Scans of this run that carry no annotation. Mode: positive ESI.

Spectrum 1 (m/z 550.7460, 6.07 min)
**Large** 548.3289 547.4068 547.3443 531.2896 511.3647 479.2032 476.7019 467.1624 462.1828 460.1233 445.4240 425.2245 402.3027 400.3654 363.2548 348.0437 340.2518 324.1763 269.3044 266.9373 265.1750 245.1927 227.1222 160.1234 146.0985 130.0754 115.0488 102.0649

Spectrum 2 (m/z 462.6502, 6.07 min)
**Large** 461.1482 460.3987 460.3606 460.2556 443.1760 442.1922 428.3238 426.7193 406.1110 400.3774 389.0601 378.1680 377.1433 375.1945 335.2203 319.1589 313.3281 312.3300 310.0153 285.1062 259.2147 255.1337 251.1134 240.9800 226.9213 225.1176 220.1508 208.1299

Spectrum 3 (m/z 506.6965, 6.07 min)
**Large** 504.8524 504.1597 487.2686 476.0983 472.0736 454.9395 449.7893 447.7955 441.7864 414.2348 412.1720 409.0192 394.1630 389.1739 368.3504 361.2552 355.1562 337.1831 312.3318 301.2049 279.1374 278.2107 239.1242 232.1393 231.1248 224.1216 177.1081 163.1132

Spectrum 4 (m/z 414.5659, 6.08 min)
**Large** 412.7741 386.1769 378.0790 375.1868 355.1504 295.2612 221.0758 209.1501
**Medium** 412.3336 397.2582 397.2225 395.2896 389.1974 373.1623 365.1458 357.1411 356.3406 356.1529 353.0991 333.1580 314.3112 312.9475 296.2665 294.0582 283.0002 281.3224 253.1386 205.0555

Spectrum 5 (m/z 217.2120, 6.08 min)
**Large** 215.1519 215.0879 201.1481 187.0845 181.0032 128.8664 115.0445 101.8700 100.9763
**Medium** 128.9794 101.9403

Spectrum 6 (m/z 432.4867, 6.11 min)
**Large** 430.7402 430.3893 430.2448 418.2902 417.3222 414.2185 395.7169 373.2392 368.1594 367.1456 351.1231 349.1297 346.2346 287.1862 270.1882 269.1687 265.2495 253.0942 233.0648 227.9475 225.1564 218.1067 210.9206 197.1078 187.0409 159.0802 143.0816 122.1003

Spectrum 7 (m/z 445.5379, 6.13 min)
**Large** 443.3460 431.3552 422.3607 417.3257 407.2098 406.1745 402.2422 389.8605 388.7495 386.3015 384.1965 381.9222 378.6861 365.1377 359.3362 353.0089 342.3392 339.2171 317.1816 281.8529 264.9965 246.9996 227.1459 220.1416 197.1132 185.8453 176.1295 124.0470

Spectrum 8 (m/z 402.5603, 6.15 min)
**Large** 400.3796 283.2606
**Medium** 400.3172 383.3705 383.3354 383.1796 367.1864 358.7144 349.2919 340.0718 339.3494 330.1973 324.3409 317.2032 312.3317 311.1610 305.2550 293.9421 284.2835 278.1409 269.7238 227.0561 222.9821 206.9202 175.0355 107.0861 99.0422 93.0566

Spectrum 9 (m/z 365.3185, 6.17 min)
**Large** 363.1711 359.7363 347.1790 345.2169 331.9240 330.2658 324.2440 324.1366 317.1109 305.9680 271.0947 246.0781 244.0877 243.0319 229.1415 216.0545 174.8986 161.0233
**Medium** 98.9729

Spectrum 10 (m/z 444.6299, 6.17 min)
**Large** 442.1876 436.9647 409.2643 393.3532 393.3177 389.3619 387.1351 385.3129 383.2768 379.2015 376.9691 343.2530 339.3419 338.3420 333.3138 327.2354 314.8579 311.1898 308.9510 297.2431 290.3303 285.1496 282.2774 281.8664 276.1236 222.9790 190.1420 164.0597

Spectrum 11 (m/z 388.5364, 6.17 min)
**Large** 373.2197 369.2671 365.1835 345.1393 326.3434 311.7903 296.2936 283.2589 269.2436 233.0737 214.7695 196.9680 136.9255 132.0992 96.0826 95.0847
**Medium** 368.2278 296.9550

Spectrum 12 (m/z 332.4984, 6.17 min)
**Large** 330.9822 330.3345 330.2166 328.2332 322.8161 291.1866 289.9575 289.2126 271.2290 270.9178 254.8920 241.7247 239.2070 224.1214 215.2480 205.1608 184.9189 177.1583 122.9459 119.0864 117.0700 91.0578
**Medium** 319.1195 306.7272

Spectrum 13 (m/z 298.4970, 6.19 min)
**Large** 296.2931 286.2858 281.7022 261.2200 257.0945 239.2312 237.0328 218.9444 216.9997 210.0194 199.0676 161.0179 158.1901 109.1006
**Medium** 251.9300 161.0962

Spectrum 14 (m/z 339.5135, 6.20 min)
**Large** 337.1931 337.0981 335.3360 321.2444 315.1999 280.0815 279.2364 249.9034 247.1682 241.1492 197.1436 171.0203 111.8822

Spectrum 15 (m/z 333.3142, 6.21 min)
**Large** 331.2458 329.9037 259.0090 251.1411 212.2340 206.9512 167.9612 127.8899 121.0251 115.0570

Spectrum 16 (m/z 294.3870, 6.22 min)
**Large** 233.2647 161.1362 160.1317 76.9623
**Medium** 292.7079 280.0948 279.2331 277.1721 275.2014 269.9814 239.2404 235.1831 191.1169 179.1459 126.9421 123.1178 102.0907 99.0005 90.1033 81.0651
**Small** 292.2314 278.1436

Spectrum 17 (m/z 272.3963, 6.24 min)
**Large** 270.0732 255.2305 254.2377 253.1887 250.0923 247.3029 230.1030 222.9698 211.2069 172.8598 149.9715 146.0814 128.9520 109.1049
**Medium** 259.2494
**Small** 255.3207

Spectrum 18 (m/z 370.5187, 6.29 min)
**Large** 368.1526 358.0616 355.2912 354.0856 338.1179 335.8642 327.1927 323.2693 310.3375 310.3064 310.2770 309.2812 286.2350 283.2747 280.2245 276.2584 268.2480 246.9834 224.8810 222.0020 197.7893 178.9605 163.0744 155.1095 133.1013 113.9732

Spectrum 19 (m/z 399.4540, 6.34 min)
**Large** 320.2853 319.2854 299.1598 283.2609 199.0733
**Medium** 382.3173 377.1180 353.8378 346.7289 337.1958 321.2818 300.1646 297.3000 296.2967 269.1182 261.7694 256.2108 237.1087 208.1889 200.0732 165.0927 163.0385 151.1110 149.1339 145.1277 133.0893 131.1046 75.8802

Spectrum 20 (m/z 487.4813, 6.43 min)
**Large** 485.2950 484.3487 466.7979 459.5184 424.1758 417.2786 406.1722 365.1736 365.1403 357.2175 347.8334 341.9839 329.9818 320.3699 310.2163 307.2168 283.1455 272.0274 259.0047 226.8538 222.9687 221.1334 188.1051 142.9392 119.1168 107.0133 104.9955 98.0264

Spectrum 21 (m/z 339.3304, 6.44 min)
**Large** 335.2981 324.6721 324.3423 309.2779 307.6913 297.1040 296.2986 249.1449 188.0205 145.1491 142.9395
**Medium** 337.1040 298.3709 276.0392

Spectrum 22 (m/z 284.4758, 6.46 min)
**Large** 273.9048 271.8243 268.9550 265.2415 257.2436 194.8838 168.0818 131.0522 128.9809 111.0814
**Medium** 253.2447 163.1579 121.0115

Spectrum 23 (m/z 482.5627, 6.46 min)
**Large** 475.0714 474.7245 467.7618 465.3250 461.1667 455.9304 452.2966 449.9132 446.2867 423.3203 420.1331 395.1765 388.2888 346.0771 331.1941 313.2836 303.2231 295.1185 283.2664 245.1227 243.2230 225.1520 208.0941 197.0955 195.1228 173.0789 144.0821 105.1119

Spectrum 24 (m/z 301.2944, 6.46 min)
**Large** 299.1795 286.1772 284.2886 261.1388 245.0760
**Medium** 229.0259 87.0972

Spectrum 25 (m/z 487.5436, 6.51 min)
**Large** 408.3389 407.3367
**Medium** 485.7967 363.3120 257.2424 239.1463 133.0859
**Small** 482.2409 426.1867 417.7141 415.0547 361.2834 331.2013 319.1286 310.7251 302.1984 275.1411 263.1329 259.2516 222.9749 218.2289 215.1856 214.9464 195.1200 187.0697 177.1123 151.0988 111.0416

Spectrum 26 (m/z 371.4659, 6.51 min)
**Large** 369.3477 369.2521 369.2337 369.1584 369.1123 367.0509 355.3176 355.2859 351.2636 332.9635 330.6982 324.2890 308.9913 301.1306 283.2575 280.8770 268.2669 243.1796 177.1574 163.1503 135.1102
**Medium** 369.2920 365.4022 319.2174 303.6772 302.1396 263.2362 167.0361

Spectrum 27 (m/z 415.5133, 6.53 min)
**Large** 413.9088 413.1886 413.0913 395.2956 383.3104 357.1582 355.1267 351.1410 339.3405 312.0526 306.0120 301.1378 299.2624 298.2822 297.2803 288.9577 279.2657 273.0595 258.1350 255.9085 230.2292 182.1042 178.1175 173.0843 159.0719 141.0911 136.9296 115.0568

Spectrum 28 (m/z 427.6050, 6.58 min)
**Large** 325.3316 324.3248
**Small** 425.2766 407.2213 369.2090 326.3295 324.2757 323.7098 310.2808 310.1826 309.2832 308.0976 297.1671 281.2296 263.0595 245.1858 241.8851 241.2048 235.1356 226.1121 209.1092 195.1845 154.0953 144.0826 111.0419 108.0681 96.0883 87.8773

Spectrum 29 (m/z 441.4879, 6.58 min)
**Large** 439.8134 439.7842 439.2934 439.2604 432.2104 425.5023 420.0815 406.2020 378.2946 377.9928 365.0459 340.3279 335.1793 333.2188 325.3290 313.2212 310.2387 291.2153 285.8416 259.9898 251.0780 217.8770 184.1023 165.0880 155.0973 135.1152 115.0741 91.8950

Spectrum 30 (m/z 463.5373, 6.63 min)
**Large** 461.1224 461.0241 442.9329 441.9494 431.2812 431.0292 424.1910 409.3289 404.2205 403.2489 395.1866 385.1100 384.1657 377.2128 376.9887 374.6974 372.2173 363.7934 323.1595 312.0856 301.2117 268.1023 265.1620 251.1890 182.1131 147.0789 111.0401 107.0820

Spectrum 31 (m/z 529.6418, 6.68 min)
**Large** 527.3246 518.4888 497.8136 497.2498 475.2447 428.2573 403.2242 370.0206 291.2348 257.1874 235.7850 231.1185 222.1359 221.1377 211.1378 210.1092 206.1108 146.0984 107.0839 97.0484
**Medium** 497.3290 486.3153 404.2401 331.1884 194.1050 165.0883 164.1055 126.0494

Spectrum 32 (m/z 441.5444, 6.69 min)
**Large** 439.3659 438.3470 426.3042 409.7881 409.2767 407.3107 402.2610 385.2664 371.9679 371.1663 363.3041 362.2051 323.2898 316.1956 315.1761 313.1517 292.8687 291.2331 273.9361 257.1079 247.2064 241.1499 235.1593 227.1222 209.1156 165.0936 142.0079 139.0689

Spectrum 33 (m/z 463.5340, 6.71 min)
**Large** 461.2981 461.0930 431.7943 427.8712 424.2606 423.1349 420.9113 417.7414 374.2666 373.1588 353.1854 345.2471 342.1670 294.2018 277.2228 276.1670 260.9445 237.1501 237.1225 234.0715 233.1409 209.8933 199.0851 191.8335 188.1039 155.0706 149.0790 146.0914

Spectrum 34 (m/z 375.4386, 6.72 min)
**Large** 373.3779 373.3440 372.3482 370.6723 335.9460 335.0968 323.0348 308.9900 300.2597 293.7992 293.7583 284.2537 281.2125 235.0284 225.0193 213.0472
**Medium** 333.9904 161.0135

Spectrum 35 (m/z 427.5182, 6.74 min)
**Large** 425.3010 425.2648 424.7650 402.0598 393.2554 389.2214 385.1692 382.9699 377.1631 368.2133 367.2442 338.0463 324.3200 322.3415 315.0150 311.2865 309.2735 304.9949 291.2029 279.1377 271.1640 270.3063 246.0412 233.0712 225.7841 177.1110 143.0580 111.0424

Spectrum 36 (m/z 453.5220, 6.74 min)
**Large** 451.2182 450.8158 450.7356 369.2487 350.1892 340.7112 330.2050 330.1761 311.2290 289.0847 279.9228 271.7804 271.2623 257.2455 243.1534 227.2364 226.9726 181.0650 177.1113 173.0723 166.0949 142.8320

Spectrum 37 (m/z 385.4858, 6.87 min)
**Large** 383.1830
**Medium** 383.2546 375.0296 359.2469 357.2246 342.2263 336.7127 332.1317 285.8060 264.1106 256.7417 234.9921 234.7755 233.9105 227.1287 196.1151 177.1085
**Small** 380.1176 367.3246 270.0841 269.2020 230.0044 200.7988 186.1010 163.1491 150.0867

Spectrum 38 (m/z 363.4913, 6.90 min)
**Large** 281.2482 272.1647 232.0853 195.1229
**Medium** 361.1087 321.0643 301.8622 301.2057 284.0462 283.2454 282.2416 277.0643 158.9025 107.9674 89.1131 87.0349
**Small** 361.3961 361.2260 320.2235 185.9925

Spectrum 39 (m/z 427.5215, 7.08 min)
**Large** 425.3850 425.3309 425.2003 424.8722 422.8731 405.0457 403.9852 393.2871 389.2962 387.2496 386.1814 378.4048 366.9319 359.2356 347.3136 347.2469 337.9809 334.0528 330.0536 317.1546 311.2997 240.1478 189.0502 159.1014 97.0673

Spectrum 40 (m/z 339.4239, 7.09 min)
**Large** 337.0962 251.1744 200.0924 189.0912 103.9298

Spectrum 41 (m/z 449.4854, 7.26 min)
**Large** 369.2980
**Medium** 447.1234 409.4311 370.2964 370.0952 323.2210 170.1284
**Small** 447.7716 447.2684 447.0393 446.0848 398.3152 393.1183 388.3593 387.2426 387.0077 382.9436 369.1809 365.1282 340.6902 314.9974 310.2796 269.7157 231.1142 191.0777 181.9240 144.0701

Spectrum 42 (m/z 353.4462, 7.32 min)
**Large** 338.3407
**Medium** 337.2733 332.3401 331.3072 321.7293 321.3169 314.2854 305.2541 254.2500 195.0982 185.0266 178.1974 170.1574 157.0733 131.9812 125.0949 79.0817
**Small** 350.7500 336.2801 323.7382 319.3640 313.2867 295.2799 240.2322 193.1604 163.9166 113.0764 112.1095

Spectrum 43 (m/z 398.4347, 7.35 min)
**Large** 396.3823 396.1861 373.1335 356.1773 350.2429 312.2880 284.2452 269.0629 267.0854 266.1238 253.0676 252.0684 251.0869 250.0898 249.0826 248.2448 240.1014 239.0891 235.1062 229.1947 201.0822 194.0904 163.0234 149.0351 149.0200 133.1057 120.0875 109.1004

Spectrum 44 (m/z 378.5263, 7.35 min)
**Large** 376.2261 373.6987 312.1685 311.2376 293.1771 266.1076 239.0952 238.9937 220.8055 219.8811
**Medium** 239.1198 238.8276

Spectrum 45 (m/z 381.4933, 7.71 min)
**Large** 379.3327 379.2641 379.2026 365.3139 363.2443 334.1620 313.2090 267.1042 247.0136 208.2085 163.1195
**Medium** 274.9260 247.8117 104.0374

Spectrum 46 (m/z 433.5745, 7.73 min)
**Large** 415.3397 341.3049
**Medium** 417.3517 416.3929 416.3474 406.4007 391.2777 342.3138 341.1821 341.0021 330.6905 329.1834 325.2028 318.2010 268.2652 226.9556 91.1047
**Small** 418.7918 397.3266 395.2274 391.1203 374.8103 367.2830 351.1475 344.6677 343.3060 320.8686 267.2664

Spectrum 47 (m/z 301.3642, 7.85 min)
**Large** 258.2505
**Medium** 299.2767 298.2380 276.2552 257.2443 240.2406 232.1506 228.0970 223.0944 221.2260 188.1713 187.1737 175.0139 139.1013
**Small** 259.2549 239.2280 219.8874

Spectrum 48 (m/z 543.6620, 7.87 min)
**Large** 541.8380 541.6619 540.8565 540.3522 537.1102 532.7476 531.8937 525.4112 525.3702 510.3380 480.7843 480.4179 477.3091 444.7008 415.2264 408.2820 388.8118 352.0409 297.2917 270.9738 206.9884 177.1103 144.9580 134.9996 133.0900 128.9542 123.0406

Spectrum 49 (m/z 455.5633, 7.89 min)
**Large** 453.3229 453.2933 450.9621 440.4606 437.3801 395.2729 342.2689 328.6762 262.1213 242.0710 215.1280 153.1361
**Medium** 444.4660 437.3177 423.0721 352.3621 331.0758 315.8291 274.2583 235.2625

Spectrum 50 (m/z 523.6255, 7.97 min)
**Large** 521.3589 521.1345 502.9813 499.7334 494.3084 490.3747 447.2318 417.4038 381.3026 331.1673 329.7711 321.2348 315.2186 311.2952 272.1974 270.0870 265.1654 221.1499 211.0971 207.1093 204.9787 188.1011 144.0735 123.0785 99.1176
**Medium** 287.1358

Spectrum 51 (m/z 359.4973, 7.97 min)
**Large** 341.3044 267.2683
**Medium** 357.3294 357.1752 357.1489 342.3191 334.6707 319.2124 313.1624 285.2699 268.2783 268.2470 266.0540 264.2687 249.2599 226.9694 213.1401 195.0824 151.1462 137.1326 132.9871 123.1182 98.1080

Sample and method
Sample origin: Homo sapiens
Instrument: maXis
Preparation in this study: Moist swabs (50% ethanol), extracted in ethanol-water (1:1); reverse-phase C18 LC, ESI positive, Bruker maXis Impact MS/MS.
Clinical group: healthy
Method: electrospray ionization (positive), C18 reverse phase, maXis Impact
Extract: ethanol-water (1:1)
Material: skin swab
Project: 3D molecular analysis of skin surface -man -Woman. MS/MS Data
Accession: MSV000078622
